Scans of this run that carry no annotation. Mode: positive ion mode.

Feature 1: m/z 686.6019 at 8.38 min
- Strong: 391.2869; 651.5576
- Medium: 149.0215; 279.1591; 579.5323
- Weak: 167.0320; 205.0826; 385.3094; 413.3299; 650.6465

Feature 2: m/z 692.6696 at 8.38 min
- Strong: 413.2690; 414.2702; 692.6659
- Medium: 301.1385; 302.1454
- Weak: 59.0634; 263.2486; 280.2531; 657.5754; 674.6616

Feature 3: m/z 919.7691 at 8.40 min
- Strong: 919.7645
- Medium: 837.6818
- Weak: 59.0626; 184.0721; 654.6340; 778.6109; 860.6005; 878.6969; 916.7216; 916.8348

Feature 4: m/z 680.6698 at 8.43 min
- Strong: 663.4546; 680.6661
- Medium: 59.0626; 551.3256; 607.3902
- Weak: 381.2991; 383.3154; 463.3789; 495.2659; 604.6031

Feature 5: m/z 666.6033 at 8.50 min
- Strong: 631.5676; 666.6080
- Medium: 339.2899; 367.3220
- Weak: 648.6264; 649.5782

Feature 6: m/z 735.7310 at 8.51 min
- Strong: 735.7364
- Medium: 88.1124; 630.6221
- Weak: 59.0627; 184.0757; 262.2581; 282.2792; 612.6055; 648.6296; 718.5390

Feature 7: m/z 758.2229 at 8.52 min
- Strong: 758.2252
- Medium: 184.0732; 281.0511; 503.1053
- Weak: 147.0645; 221.0850; 341.0189; 355.0716; 415.0370; 429.0897

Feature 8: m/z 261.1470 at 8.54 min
- Strong: 98.9778
- Medium: 100.9782; 102.1261; 140.0049; 141.0078; 158.9917; 201.0554; 219.0076; 226.1340; 261.1436

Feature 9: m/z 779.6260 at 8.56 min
- Strong: 744.6340
- Medium: 132.1400; 221.0462; 473.3272; 473.3501; 474.3372; 762.6118; 762.6433
- Weak: 222.0510; 762.6689

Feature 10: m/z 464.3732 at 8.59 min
- Strong: 74.0980; 464.3673
- Medium: 343.0215; 431.0768; 447.1046; 447.3438; 447.4016
- Weak: 88.1129; 434.3334

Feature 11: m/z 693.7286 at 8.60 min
- Strong: 658.5864
- Medium: 301.1420; 302.1462; 303.1451; 396.3556; 414.2634; 414.2841; 415.2720; 630.6146; 675.6591

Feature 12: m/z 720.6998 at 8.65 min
- Strong: 720.7016
- Medium: 369.3557; 579.5364
- Weak: 59.0630; 317.2059; 335.2202; 619.6221; 662.5945; 703.5660; 703.5909

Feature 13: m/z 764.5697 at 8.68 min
- Strong: 764.5669
- Medium: 579.5367
- Weak: 59.0624; 102.1275; 184.0708; 340.2758; 413.2622; 663.3979; 663.4777; 711.6962

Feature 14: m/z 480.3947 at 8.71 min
- Strong: 88.1122; 480.3953
- Medium: 89.1154; 167.9941; 463.3735
- Weak: 90.1117; 339.2761; 403.3585; 462.2598

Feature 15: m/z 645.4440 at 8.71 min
- Strong: 645.4445
- Weak: 262.2510; 265.2728; 345.1686; 367.3370; 369.3561; 439.2684; 589.3889; 613.5825; 627.6359

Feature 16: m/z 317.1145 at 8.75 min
- Strong: 317.1183
- Medium: 256.9590; 256.9745
- Weak: 71.0903; 81.0671; 128.9521; 258.2485

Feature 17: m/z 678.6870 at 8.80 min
- Strong: 678.6872
- Medium: 660.6675
- Weak: 59.0619; 369.3533; 580.5350; 643.5690; 643.6357; 661.4479; 661.4686; 672.6509

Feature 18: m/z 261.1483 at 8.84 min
- Strong: 98.9741; 141.0060; 158.9997; 261.1456
- Medium: 99.9769; 140.0024; 159.0388; 200.9780; 201.0880; 243.1082

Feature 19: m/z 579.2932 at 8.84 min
- Strong: 301.1418
- Medium: 579.2974

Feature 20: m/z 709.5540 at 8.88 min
- Strong: 709.5581
- Medium: 59.0631
- Weak: 341.2102; 411.3472; 412.3515; 435.3510; 436.3523; 576.5081; 632.6399; 633.6412

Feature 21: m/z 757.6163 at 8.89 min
- Strong: 672.6284; 757.6094
- Medium: 695.6151
- Weak: 184.0736; 656.6435; 656.6932; 675.6224

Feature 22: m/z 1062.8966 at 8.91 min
- Strong: 672.6281; 1062.9099
- Medium: 413.2684

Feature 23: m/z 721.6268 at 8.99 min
- Strong: 59.0624; 88.1131; 397.2757; 634.6509
- Medium: 369.3528; 370.3551; 580.5403; 686.6140
- Weak: 451.2235

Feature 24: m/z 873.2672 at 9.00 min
- Strong: 873.2709
- Medium: 786.6040
- Weak: 59.0623; 184.0729; 575.5037; 576.4769; 600.5123; 855.7210; 855.7492; 856.7319

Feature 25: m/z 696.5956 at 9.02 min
- Strong: 369.3517; 696.6013
- Medium: 581.5409; 678.6781
- Weak: 293.2131; 311.2225; 370.3561; 397.3303; 577.5220; 661.6053

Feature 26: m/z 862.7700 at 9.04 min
- Strong: 827.7166
- Medium: 551.4998; 571.4757; 575.5047; 845.7184
- Weak: 549.4850; 563.4651; 573.4896; 589.4744; 809.7204

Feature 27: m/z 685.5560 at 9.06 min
- Strong: 440.3821; 467.4106; 468.4139
- Medium: 411.3466; 412.3506; 439.3790; 495.4387; 496.4450
- Weak: 317.2090; 524.4736

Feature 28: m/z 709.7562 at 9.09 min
- Strong: 709.7509
- Medium: 88.1127
- Weak: 369.3595; 370.3569; 371.3597; 372.3650; 411.3479; 429.3610; 523.4750; 674.6036

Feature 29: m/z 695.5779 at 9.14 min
- Strong: 580.5359; 695.5880
- Medium: 369.3514
- Weak: 309.2399; 327.2486

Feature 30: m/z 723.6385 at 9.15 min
- Strong: 723.6432
- Medium: 663.4586
- Weak: 59.0631; 370.3570; 449.3614; 495.2651; 551.3405; 607.3882; 706.4913; 721.3408

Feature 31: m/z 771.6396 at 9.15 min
- Strong: 771.6408
- Medium: 711.5747
- Weak: 184.0724; 612.8937; 689.5687; 709.5508; 709.5817; 712.5851; 713.5457; 713.5731

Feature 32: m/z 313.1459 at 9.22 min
- Strong: 91.0550; 149.0217; 313.1474
- Medium: 205.0830; 296.1917
- Weak: 65.0397; 205.0950; 239.0696; 295.2041; 296.1349

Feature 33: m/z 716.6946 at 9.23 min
- Strong: 716.6894
- Medium: 59.0620
- Weak: 337.2724; 369.3381; 460.3660; 714.4153

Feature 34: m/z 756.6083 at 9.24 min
- Strong: 756.6053
- Medium: 337.2423; 696.5833
- Weak: 184.0721; 397.2877; 416.3101

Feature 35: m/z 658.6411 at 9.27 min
- Strong: 640.6320; 658.6498
- Medium: 360.3536; 369.3533

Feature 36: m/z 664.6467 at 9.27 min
- Strong: 369.3524; 664.6473
- Medium: 608.3983; 647.5814
- Weak: 295.2267; 367.3322; 370.3586; 495.2677; 496.2723; 552.3350

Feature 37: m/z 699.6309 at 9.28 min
- Strong: 699.6286
- Medium: 426.3682
- Weak: 425.3610; 440.3817; 454.4000; 510.4641; 524.4775; 538.4819; 579.5425; 601.5173

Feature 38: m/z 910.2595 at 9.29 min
- Strong: 910.2585
- Weak: 357.0723; 430.0904; 431.0902; 432.0892; 598.4890; 599.4955; 600.5101; 893.7327; 895.7456

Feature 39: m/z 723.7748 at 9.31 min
- Strong: 663.4548; 688.6348; 723.7704
- Medium: 59.0625; 88.1133; 551.3253; 607.3941
- Weak: 495.2705; 608.5737; 636.6695

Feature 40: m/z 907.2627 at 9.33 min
- Strong: 907.2631
- Weak: 221.0826; 281.0525; 341.0174; 342.0180; 355.0693; 356.0718; 429.0878; 430.0917; 890.2394

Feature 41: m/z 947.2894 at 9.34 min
- Strong: 947.2848
- Weak: 59.0628; 664.5055

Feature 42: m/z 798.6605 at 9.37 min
- Strong: 798.6532
- Medium: 391.2855; 575.5047
- Weak: 149.0235; 184.0735; 499.3806; 501.3981; 525.3928; 577.5171; 780.5480

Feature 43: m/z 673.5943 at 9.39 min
- Strong: 369.3523; 673.5926
- Medium: 367.3329
- Weak: 161.1324; 305.2471

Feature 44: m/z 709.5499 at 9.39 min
- Strong: 709.5579
- Medium: 370.3554
- Weak: 248.2383; 295.2272; 341.2067; 367.3403; 368.3402; 369.3509; 674.5966; 674.6315

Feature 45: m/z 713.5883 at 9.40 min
- Strong: 440.3838; 468.4142; 495.4418; 496.4461
- Medium: 439.3792; 467.4114; 524.4772
- Weak: 523.4725

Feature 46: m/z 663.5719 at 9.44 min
- Strong: 369.3523; 663.5622
- Medium: 277.2166; 295.2257; 495.2682; 551.3297; 607.3904
- Weak: 439.2048

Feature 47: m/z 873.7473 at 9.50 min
- Strong: 873.7554
- Medium: 617.5165
- Weak: 562.5012; 576.5098; 577.5172; 591.4926; 591.5199; 786.5800; 786.6146; 856.7077

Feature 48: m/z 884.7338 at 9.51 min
- Strong: 575.5063; 884.7436
- Medium: 573.4889; 867.7122
- Weak: 587.4653; 599.5060; 601.5197; 611.4652; 625.5195; 849.6971

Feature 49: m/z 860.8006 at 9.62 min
- Strong: 549.4897
- Medium: 575.5062; 601.5175; 843.7078
- Weak: 88.1125; 547.4774; 573.4920; 577.5200; 587.4695; 603.5429

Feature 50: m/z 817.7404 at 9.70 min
- Strong: 520.4445; 521.4572; 522.4603; 600.5079; 800.6865
- Medium: 518.4280; 519.4411; 546.4590; 572.4769; 574.4902

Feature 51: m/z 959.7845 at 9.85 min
- Strong: 959.7924
- Medium: 899.6816
- Weak: 59.0625; 599.5139; 664.4551; 797.6498; 874.6930; 900.6765; 901.7173; 956.7023

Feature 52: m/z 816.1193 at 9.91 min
- Strong: 184.0735
- Medium: 516.5146; 549.4785; 577.5211; 758.5700; 798.7559
- Weak: 518.5262; 543.4307; 813.0841

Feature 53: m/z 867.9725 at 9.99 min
- Strong: 523.4774; 564.8173; 594.5156; 849.8075
- Medium: 563.8012; 578.5179; 578.5651; 579.5231; 580.5378; 850.7732

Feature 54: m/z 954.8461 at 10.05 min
- Strong: 954.8364
- Medium: 102.1284
- Weak: 74.0981; 88.1141; 357.0643; 371.1039; 650.5961; 671.5019; 937.7524; 951.6816

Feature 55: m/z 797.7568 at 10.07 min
- Strong: 496.4454; 497.4452; 498.4478; 522.4607; 523.4617; 524.4695; 551.4937; 552.4999; 580.5303
- Medium: 579.5264

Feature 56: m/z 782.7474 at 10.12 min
- Strong: 509.4565; 523.4723; 537.4881
- Medium: 495.4415; 551.5017; 565.5167
- Weak: 184.0717; 481.4260

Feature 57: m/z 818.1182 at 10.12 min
- Strong: 800.7947
- Medium: 265.2572; 509.4418; 518.5222; 537.4966; 545.4658; 577.5473
- Weak: 481.4389

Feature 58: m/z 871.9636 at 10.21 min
- Strong: 575.5030; 599.5029
- Medium: 573.4875; 577.5172; 601.5170; 855.7466
- Weak: 261.2224; 263.2388; 837.7383; 854.7390

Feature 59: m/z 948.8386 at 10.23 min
- Strong: 601.5196; 603.5355; 649.5206; 931.7760
- Medium: 575.5041; 625.5206; 627.5358; 651.5353; 675.5356
- Weak: 313.2551

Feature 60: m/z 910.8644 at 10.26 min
- Strong: 589.5217; 892.8519
- Medium: 563.5037; 591.5397; 611.5052; 612.6086; 613.5215; 623.5035; 828.7112; 893.7647

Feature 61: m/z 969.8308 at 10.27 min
- Strong: 88.1129
- Weak: 89.0708; 89.1160; 577.5249; 578.5237; 827.7283; 903.7361; 952.7867; 952.8851

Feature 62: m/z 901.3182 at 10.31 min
- Strong: 578.5218; 579.5252; 601.5189; 602.5220; 603.5347; 883.7665
- Medium: 577.5172; 604.5385; 627.5259; 884.7745

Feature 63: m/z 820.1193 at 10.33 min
- Strong: 369.3717; 523.4799; 547.4658; 802.8495
- Medium: 523.4662

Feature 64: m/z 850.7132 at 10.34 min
- Strong: 550.4924; 551.4975; 552.5072; 553.5103; 576.5078; 577.5104
- Medium: 549.4881; 575.5046; 578.5227; 579.5257

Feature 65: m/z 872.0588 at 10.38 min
- Strong: 551.5212; 575.5048; 576.5081; 599.5035; 855.7509
- Medium: 573.4883; 574.4753; 589.6102; 598.4843; 854.7320

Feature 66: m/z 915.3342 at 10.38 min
- Strong: 610.8735; 611.8808; 612.8861; 915.3356
- Medium: 613.8923
- Weak: 609.8682; 614.8931

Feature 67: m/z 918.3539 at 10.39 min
- Strong: 613.8923; 918.3531
- Medium: 612.8867; 614.9001

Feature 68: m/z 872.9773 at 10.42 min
- Strong: 575.5024; 599.5020
- Medium: 573.4882; 577.5201; 601.5209; 855.7438
- Weak: 313.2771; 551.5023

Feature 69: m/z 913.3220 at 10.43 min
- Strong: 913.3233
- Medium: 608.8598; 609.8665; 610.8733; 611.8777
- Weak: 591.5344; 612.8856; 613.8926; 894.8646; 895.8676

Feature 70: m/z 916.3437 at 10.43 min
- Strong: 611.8801; 612.8864; 916.3400
- Medium: 613.8917
- Weak: 610.8724; 614.8947

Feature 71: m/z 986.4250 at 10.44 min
- Strong: 986.4215
- Medium: 88.1120
- Weak: 89.1133; 102.1263; 103.1324; 104.0721; 983.2717

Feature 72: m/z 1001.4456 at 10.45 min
- Strong: 1001.4452
- Medium: 102.1287; 700.5328
- Weak: 119.0286; 655.5580; 656.5497; 656.5767; 905.7606; 984.8080; 984.8590

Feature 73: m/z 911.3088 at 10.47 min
- Strong: 911.3114
- Medium: 606.8503; 607.8529; 608.8638; 609.8695; 829.7260
- Weak: 610.8765; 611.8784; 612.8967; 893.7621

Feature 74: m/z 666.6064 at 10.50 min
- Strong: 369.3517; 370.3562; 371.3589; 666.6084
- Weak: 368.3333; 368.3527

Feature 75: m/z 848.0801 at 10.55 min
- Strong: 549.4842; 575.5021; 577.5234; 602.5147
- Medium: 550.4877; 574.5091; 576.4998; 576.5336; 601.5144; 603.5342

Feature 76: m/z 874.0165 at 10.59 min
- Strong: 575.5062; 576.5081; 600.5070; 856.7532
- Medium: 573.5001; 574.4859; 577.5176; 599.4959; 601.5209; 602.5289

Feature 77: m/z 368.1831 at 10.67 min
- Strong: 88.1127
- Medium: 89.1166
- Weak: 133.1046; 157.1029; 205.1913; 256.2112; 257.2289; 287.2710; 323.3069; 351.2171

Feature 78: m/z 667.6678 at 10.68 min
- Strong: 369.3520; 370.3555
- Weak: 147.1164; 161.1322

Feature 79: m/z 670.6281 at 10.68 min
- Strong: 370.3542; 371.3589; 372.3618; 670.6313
- Medium: 369.3554; 373.3653
- Weak: 260.2433

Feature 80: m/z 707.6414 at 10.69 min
- Strong: 707.6464
- Medium: 59.0610
- Weak: 429.2339; 690.7156

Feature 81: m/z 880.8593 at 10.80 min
- Strong: 578.5233; 579.5280; 580.5381; 581.5413; 606.5537; 607.5588
- Medium: 551.5035; 577.5188; 605.5494
- Weak: 863.7994

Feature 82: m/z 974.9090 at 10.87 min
- Strong: 974.9120
- Medium: 873.7830
- Weak: 88.1131; 603.5396; 872.7762; 956.9474; 957.9704

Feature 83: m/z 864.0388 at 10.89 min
- Strong: 563.5396; 564.5432; 589.5569; 590.5586
- Medium: 577.5202; 578.5204; 846.8000
- Weak: 604.5387

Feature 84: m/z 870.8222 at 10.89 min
- Strong: 870.8292
- Medium: 580.5375; 581.5403; 582.5451; 583.5460
- Weak: 573.4858; 575.5016; 579.5361; 597.4860; 853.7217

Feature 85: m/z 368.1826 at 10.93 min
- Strong: 88.1130
- Medium: 89.1153
- Weak: 90.1200; 147.1155; 215.1881; 302.1355; 333.2751; 351.2400; 351.2876

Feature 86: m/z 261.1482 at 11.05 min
- Strong: 98.9790; 99.9806; 107.0863; 141.0015; 142.0375
- Medium: 95.0883; 135.1179; 158.9907; 159.0352; 201.0699

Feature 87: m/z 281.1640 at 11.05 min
- Strong: 149.0233; 150.0261; 151.0284
- Medium: 207.0915; 281.1680
- Weak: 121.0294; 123.0325; 205.0860; 206.0894

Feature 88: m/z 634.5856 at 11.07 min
- Strong: 634.5892
- Medium: 247.2081; 509.8482; 617.4264; 617.4531
- Weak: 133.0838; 291.2412; 590.9831; 617.4037; 617.4762

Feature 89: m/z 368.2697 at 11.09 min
- Strong: 88.1127; 368.2716
- Medium: 89.1158
- Weak: 90.1187; 199.9643; 323.3161

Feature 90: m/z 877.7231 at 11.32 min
- Strong: 577.5209; 578.5236; 604.5386
- Medium: 603.5333
- Weak: 576.5065; 579.5288; 580.5412; 606.5609; 860.7875

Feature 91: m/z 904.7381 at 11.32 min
- Strong: 603.5353; 605.5501; 904.7369
- Medium: 604.5417; 607.5737
- Weak: 577.5152; 602.5331; 631.5591; 631.5981; 887.8148

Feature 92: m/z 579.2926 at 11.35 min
- Strong: 301.1419
- Medium: 579.2917

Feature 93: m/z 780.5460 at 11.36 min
- Strong: 780.5549
- Medium: 721.4765
- Weak: 184.0724; 223.0403; 475.3377; 575.5114; 597.4905; 744.4522; 745.6257; 778.2147

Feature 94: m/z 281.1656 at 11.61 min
- Strong: 149.0225; 150.0265; 151.0278
- Medium: 207.0908; 281.1670
- Weak: 121.0293; 122.0332; 206.0905

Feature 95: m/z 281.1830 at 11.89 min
- Strong: 149.0228; 150.0263; 151.0280
- Medium: 207.0915
- Weak: 121.0278; 122.0319; 205.0863; 206.0887

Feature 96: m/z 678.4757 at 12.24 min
- Strong: 678.4818
- Medium: 580.5417; 661.4573
- Weak: 133.0849; 291.2310; 335.2552; 535.3192; 617.1916; 618.1796; 643.4968

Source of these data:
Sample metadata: run type: pooled QC; method: reversed-phase LC-MS positive mode QTOF
Dataset: Metabolomics Workbench ST000743 - GNPS - Metabolomics of bariatric weight loss
Tags: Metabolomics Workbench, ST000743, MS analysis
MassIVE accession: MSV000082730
